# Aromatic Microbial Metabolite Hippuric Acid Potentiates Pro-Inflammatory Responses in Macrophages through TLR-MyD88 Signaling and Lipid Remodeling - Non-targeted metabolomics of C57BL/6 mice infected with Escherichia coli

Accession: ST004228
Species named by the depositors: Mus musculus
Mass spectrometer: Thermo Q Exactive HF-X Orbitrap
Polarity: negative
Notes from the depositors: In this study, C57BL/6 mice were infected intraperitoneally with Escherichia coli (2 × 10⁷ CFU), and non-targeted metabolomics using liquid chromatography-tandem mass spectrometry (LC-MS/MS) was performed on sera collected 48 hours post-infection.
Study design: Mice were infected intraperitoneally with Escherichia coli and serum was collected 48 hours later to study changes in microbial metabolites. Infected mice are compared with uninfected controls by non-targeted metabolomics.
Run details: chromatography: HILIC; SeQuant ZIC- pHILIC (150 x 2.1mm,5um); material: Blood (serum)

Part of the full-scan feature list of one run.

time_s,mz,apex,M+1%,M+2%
449,131.9567,1.5e5,-,-
449,208.9289,1.5e5,-,-
449,167.8343,1.5e5,-,-
449,195.8108,1.4e5,-,-
449,173.0817,1.4e5,-,-
449,94.9890,1.4e5,-,-
449,208.9422,9.4e4,-,-
450,101.0607,5.4e6,-,-
450,136.8915,1.3e6,-,-
450,242.1034,4.7e5,9,-
450,135.8946,3.9e5,-,-
450,364.8891,3.7e5,-,-
450,268.9013,3.2e5,-,-
450,166.0510,2.9e5,-,-
450,189.0768,2.3e5,-,-
450,215.0561,2.2e5,-,-
450,270.8984,1.9e5,-,-
450,197.8079,1.6e5,-,-
450,199.8050,1.1e5,-,-
450,229.0717,1.1e5,-,-
451,137.9865,3.6e5,-,-
451,147.0297,2.8e5,-,-
451,394.8568,1.5e5,-,-
451,252.8840,1.2e5,-,-
451,212.0848,1.1e5,-,-
451,78.9188,1.0e5,-,-
452,143.1076,5.6e6,-,-
452,115.0763,5.4e6,-,-
452,75.0087,1.2e6,-,-
452,184.0614,1.9e5,-,-
452,254.8820,1.2e5,-,-
452,80.9168,1.2e5,-,-
452,316.8796,1.0e5,-,-
453,224.0130,2.5e5,-,-
454,121.0294,4.6e6,-,-
454,96.9770,6.1e5,-,-
454,135.9708,2.4e5,-,-
454,167.8366,1.4e5,-,-
456,194.9058,3.2e6,-,-
456,209.9341,1.3e6,-,-
456,140.0715,2.8e5,-,-
456,170.8331,1.7e5,-,-
457,84.0091,1.8e6,-,-
457,169.8335,1.3e5,-,-
457,475.8422,1.1e5,-,-
459,168.0500,4.3e5,-,-
459,172.8300,1.1e5,-,-
459,167.0534,9.9e4,-,-
460,93.0345,5.2e6,-,-
460,89.0244,1.3e6,-,-
460,167.0575,4.9e5,-,-
460,197.0220,1.1e5,-,-
461,129.0920,2.9e6,-,-
461,96.9771,7.6e5,-,-
461,154.9472,7.5e5,-,-
461,159.0661,2.2e5,-,-
461,156.9459,2.0e5,-,-
464,157.1233,5.5e6,-,-
464,121.0294,4.8e6,-,-
464,73.0294,3.0e6,-,-
464,134.8945,1.0e6,-,-
464,101.0243,9.4e5,-,-
464,205.1310,5.5e5,-,-
464,168.8361,1.1e5,-,-
464,141.0168,1.1e5,-,-
465,93.0345,5.5e6,-,-
465,87.0451,4.4e6,-,-
465,165.0192,5.2e5,-,-
465,290.0679,1.2e5,-,-
465,271.1860,1.1e5,-,-
466,231.1547,3.0e6,7,-
466,75.0087,1.2e6,-,-
466,152.1198,4.8e5,-,-
466,336.2160,2.1e5,-,-
466,207.1281,1.9e5,-,-
466,167.1417,1.7e5,-,-
466,79.9573,1.0e5,-,-
467,158.9829,9.5e4,-,-
469,84.0090,1.8e6,-,-
469,196.0647,3.6e5,-,-
469,147.0297,3.1e5,-,-
470,89.0244,1.3e6,-,-
470,166.9936,8.9e5,-,-
470,360.2555,2.5e5,-,-
471,115.0763,5.5e6,-,-
471,96.9773,8.1e5,-,-
471,250.0495,1.2e5,-,-
473,269.9413,1.0e5,-,-
474,401.1816,1.2e6,6,59
474,189.0904,6.5e5,-,-
475,194.9057,4.1e6,-,-
475,73.0294,2.8e6,-,-
475,166.0512,2.2e5,-,-
475,379.1373,1.4e5,-,-
475,252.0682,1.3e5,-,-
476,364.0592,3.1e6,9,7
476,212.0756,7.5e5,-,-
476,442.0364,3.8e5,15,-
476,363.0558,1.9e5,-,-
476,172.0701,1.1e5,-,-
